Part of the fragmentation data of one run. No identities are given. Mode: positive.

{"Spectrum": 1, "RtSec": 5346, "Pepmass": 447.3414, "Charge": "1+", "m_z": [447.3441,430.3671,429.3775,386.8207,307.2228,289.1556,141.0284,99.0691], "rel_int": [34,10,21,5,26,100,59,10]}

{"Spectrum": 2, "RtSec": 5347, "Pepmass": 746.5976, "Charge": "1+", "m_z": [729.5957,728.7220,727.8015,703.5504,686.2067,605.6918,547.4171,184.0542], "rel_int": [11,11,5,6,6,34,13,100]}

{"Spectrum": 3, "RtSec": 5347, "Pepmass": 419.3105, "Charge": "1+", "m_z": [399.2339,361.1647,360.8341,359.0419,318.9630,275.9669,257.7564,224.9721,214.2467,207.9696,207.9559,205.9622,184.0649,158.1351,149.0213,137.9987,135.0784,123.1146,123.0791,117.0682,109.1003,95.0843], "rel_int": [5,10,64,7,11,8,5,5,6,5,4,6,5,5,100,7,37,7,8,9,6,5]}

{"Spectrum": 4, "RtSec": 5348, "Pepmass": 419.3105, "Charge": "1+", "m_z": [410.8834,402.2116,401.2485,376.9322,361.1795,359.9826,358.9898,317.2806,293.1021,275.0898,148.9753,127.0489], "rel_int": [5,14,28,4,6,6,16,5,42,100,15,48]}

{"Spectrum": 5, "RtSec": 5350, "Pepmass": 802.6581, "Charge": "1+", "m_z": [785.4825,784.5222,766.8293,760.6387,759.3954,744.7570,742.5627,719.3586,620.2462,560.5696,183.9735], "rel_int": [9,10,6,5,17,5,6,4,5,5,100]}

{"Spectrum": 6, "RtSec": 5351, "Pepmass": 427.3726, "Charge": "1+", "m_z": [353.1906,312.9171,300.9506,295.1482,237.1064,185.1141,181.0792,147.0634,129.0528,111.0425,101.0584,95.0841], "rel_int": [5,7,5,4,4,9,5,5,54,100,51,6]}

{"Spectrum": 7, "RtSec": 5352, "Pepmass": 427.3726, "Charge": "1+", "m_z": [410.2702,409.2658,369.1166,367.0602,315.2063,287.1749,269.1167,129.0461], "rel_int": [8,16,6,8,10,27,100,14]}

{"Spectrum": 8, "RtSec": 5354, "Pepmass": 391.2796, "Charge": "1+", "m_z": [373.2146,330.9911,279.0980,261.1359,260.1736,166.9592,148.9485,113.1296], "rel_int": [15,5,100,25,5,20,96,26]}

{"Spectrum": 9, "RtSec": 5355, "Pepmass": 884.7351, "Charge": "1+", "m_z": [867.8518,867.0156,866.1782,825.6957,824.6862,799.4135,627.8267,600.5632,184.0014], "rel_int": [12,10,6,7,15,6,5,4,100]}

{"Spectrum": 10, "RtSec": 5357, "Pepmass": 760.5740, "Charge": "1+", "m_z": [743.5645,742.5785,547.3430,505.1361,183.9584], "rel_int": [7,8,4,5,100]}

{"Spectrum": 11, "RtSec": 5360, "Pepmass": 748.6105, "m_z": [730.9298,730.1670,705.4713,691.0309,690.1078,688.3014,607.5542,563.6229,548.3834,385.1509,364.2368,185.0527,183.9727], "rel_int": [7,20,4,4,6,7,7,8,4,5,16,9,100]}

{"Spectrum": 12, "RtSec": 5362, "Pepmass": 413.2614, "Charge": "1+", "m_z": [396.2707,395.2622,371.1817,354.8033,353.1671,313.3141,301.0919,269.1629,255.1593], "rel_int": [8,18,4,6,9,4,100,5,6]}

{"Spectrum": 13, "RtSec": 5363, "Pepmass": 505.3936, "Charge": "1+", "m_z": [497.3527,496.7124,489.0565,488.3120,487.3383,479.0693,477.8558,470.2626,469.2788,463.1429,461.7402,459.4557,457.3630,448.4403,447.2570,446.1832,445.2170,421.2397,417.3803,412.0975,409.4384,403.2184,401.1223,336.2184,323.2738,319.2884,253.0700,219.9966], "rel_int": [26,55,9,42,100,12,7,10,6,19,11,6,9,6,40,22,53,8,9,8,6,10,6,6,7,5,5,6]}

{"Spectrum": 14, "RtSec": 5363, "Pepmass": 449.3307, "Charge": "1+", "m_z": [413.2308,391.2233,339.2633,304.9415,300.3714,281.0503,266.9828,266.0442,266.0012,265.9848,224.9753,223.9958,222.9727,206.9674,179.0240,161.9982,153.8951,149.0219,137.9986,123.1150,112.1466,97.9837], "rel_int": [15,24,13,49,12,13,78,13,19,14,100,12,15,26,74,14,11,18,35,20,13,13]}

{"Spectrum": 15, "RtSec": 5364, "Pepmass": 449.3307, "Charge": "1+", "m_z": [432.3630,431.3248,419.3756,413.2357,407.1294,406.1200,404.3028,403.1544,392.2816,391.2486,390.4732,389.0284,387.9367,387.2911,378.3181,351.3661,350.1201,335.2276,323.0914,309.2471,292.9823,291.2717,290.1346,265.2037,205.0526,193.0170,178.9782,142.1645], "rel_int": [18,100,10,6,11,16,13,8,8,43,10,47,6,5,5,6,6,7,5,7,5,7,19,6,5,7,7,6]}

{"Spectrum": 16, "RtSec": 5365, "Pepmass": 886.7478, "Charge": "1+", "m_z": [873.0432,869.6392,868.8700,854.6371,850.5548,827.7732,826.8297,814.6880,801.5789,711.8297,656.4210,630.5527,602.7406,601.8242,185.0675,183.9603], "rel_int": [6,13,45,5,6,10,11,5,8,4,6,11,6,5,7,100]}

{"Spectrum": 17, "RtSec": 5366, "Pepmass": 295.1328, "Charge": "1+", "m_z": [277.1982,277.1559,250.9821,237.1043,237.0525,237.0191,225.0384,224.9753,223.9858,222.9740,207.9700,207.0959,205.9624,193.0288,179.0244,178.9714,161.9980,149.1288,137.9986,137.1059,137.0945,135.0774,123.1155,123.0789,116.9660,109.0999,97.1002,95.0843], "rel_int": [65,27,24,25,31,22,29,70,28,42,33,54,21,30,100,20,33,24,72,29,40,25,24,49,34,55,22,53]}

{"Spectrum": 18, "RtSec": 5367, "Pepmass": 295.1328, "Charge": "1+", "m_z": [278.2657,277.2938,267.2413,263.2189,259.1073,253.1339,249.2508,239.2216,237.1164,236.0389,235.1429,207.0380,195.1822,181.1431,179.1557,157.1152,149.1666,137.1321], "rel_int": [14,100,7,6,12,7,10,6,24,12,22,8,6,5,11,4,6,5]}

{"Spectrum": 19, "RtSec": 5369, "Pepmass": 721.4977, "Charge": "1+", "m_z": [704.6316,703.5577,702.7626,691.0758,689.6075,686.2002,685.0482,677.2688,675.7660,663.1357,661.5713,660.8611,659.3013,636.2788,595.4846,593.8636,479.1936,475.3974,437.3241,185.0994,184.1064], "rel_int": [10,36,7,7,6,4,5,6,6,13,19,18,5,10,4,5,5,5,4,13,100]}

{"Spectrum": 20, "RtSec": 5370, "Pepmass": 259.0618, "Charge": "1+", "m_z": [242.1096,240.9118,231.1277,230.2423,226.9650,217.0506,216.0809,215.1131,213.1534,203.1297,199.0976,196.0386,185.1872,182.1948,181.0633,177.0511,173.0974,170.1067,147.0528,126.1539,121.9762,121.0211], "rel_int": [17,100,11,8,11,18,5,8,10,7,37,6,13,4,5,8,7,4,11,5,5,9]}

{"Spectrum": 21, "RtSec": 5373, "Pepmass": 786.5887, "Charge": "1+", "m_z": [770.2820,769.6648,768.8361,768.1415,744.7118,742.4286,729.8198,727.5690,726.7291,678.4119,646.3644,574.5661,504.4040,503.5200,184.0731], "rel_int": [5,6,22,9,4,7,9,13,8,6,6,4,7,6,100]}

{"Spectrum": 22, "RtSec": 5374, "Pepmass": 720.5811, "m_z": [703.5504,702.4181,684.4768,663.2013,662.2891,661.3542,660.3269,184.0393], "rel_int": [16,22,8,4,5,4,7,100]}

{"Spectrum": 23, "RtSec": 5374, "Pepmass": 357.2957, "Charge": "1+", "m_z": [344.3447,341.2842,339.2589,339.2272,339.1807,332.9278,315.0068,314.9186,296.9149,291.0830,287.0038,286.8935,285.0045,274.9630,266.9976,266.1156,225.2847,224.9767,213.1049,209.0754,169.1755,135.1136,135.0780,126.9850,116.9656,115.0373,109.1000,92.0411], "rel_int": [8,7,11,8,9,15,12,11,16,7,41,9,12,9,9,7,8,21,9,10,6,9,8,6,12,100,12,6]}

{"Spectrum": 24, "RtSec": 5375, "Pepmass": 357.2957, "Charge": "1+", "m_z": [340.1906,339.2469,321.2976,315.2667,313.1177,311.0997,301.3108,299.0849,297.0149,283.1213,276.2846,269.0456,265.2659,259.2237,257.2411,245.1387,242.2176,227.0878,209.0965,185.0427,133.0397,115.0544], "rel_int": [23,100,5,6,8,11,5,11,59,6,4,4,16,5,9,65,5,17,6,4,11,39]}

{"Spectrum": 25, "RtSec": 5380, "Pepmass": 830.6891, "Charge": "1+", "m_z": [812.8906,771.6853,770.8842,184.0025], "rel_int": [12,5,6,100]}

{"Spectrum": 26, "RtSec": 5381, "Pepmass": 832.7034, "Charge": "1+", "m_z": [814.7255,774.5812,773.6447,772.6316,745.5504,183.9674], "rel_int": [5,6,6,7,5,100]}

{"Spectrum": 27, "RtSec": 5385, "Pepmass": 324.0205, "m_z": [307.1624,306.2515,305.2945,264.9831,263.9550], "rel_int": [11,14,7,56,100]}

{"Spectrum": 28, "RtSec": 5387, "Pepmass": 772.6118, "m_z": [755.7299,754.7139,754.1045,737.5648,729.5779,728.8195,713.5405,712.5077,687.4286,634.5248,546.1879,508.5524,184.0854], "rel_int": [13,14,5,7,14,4,24,11,5,4,4,7,100]}

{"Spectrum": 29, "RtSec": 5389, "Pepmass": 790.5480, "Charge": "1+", "m_z": [649.5071,186.0744,185.0741,184.0704,133.0842,128.1046], "rel_int": [5,5,13,100,6,5]}

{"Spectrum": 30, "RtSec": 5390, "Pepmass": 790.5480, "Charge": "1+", "m_z": [774.4824,773.5266,772.3789,760.5720,748.9497,747.6874,743.4790,733.4711,732.5396,731.6079,730.6970,727.6870,715.6439,714.7184,688.4589,663.6959,649.5552,611.3574,605.5153,591.4545,571.4646,565.5787,561.6716,542.4796,530.5216,353.2945,335.1870,184.0728], "rel_int": [7,69,69,45,9,44,14,12,22,100,33,23,10,10,6,9,33,7,23,60,9,10,11,8,10,9,8,29]}

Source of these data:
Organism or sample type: Homo sapiens
Acquired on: LTQ Orbitrap Velos
Strain: Calu-3
Time: 24 h
Extract: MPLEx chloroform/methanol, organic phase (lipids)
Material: cultured lung cells, lipid extract
Method: lipidomics LC-MS/MS, positive mode, C18 column, LTQ Orbitrap Velos
Treatment: pandemic H1N1 influenza virus (Cal04)
Dataset: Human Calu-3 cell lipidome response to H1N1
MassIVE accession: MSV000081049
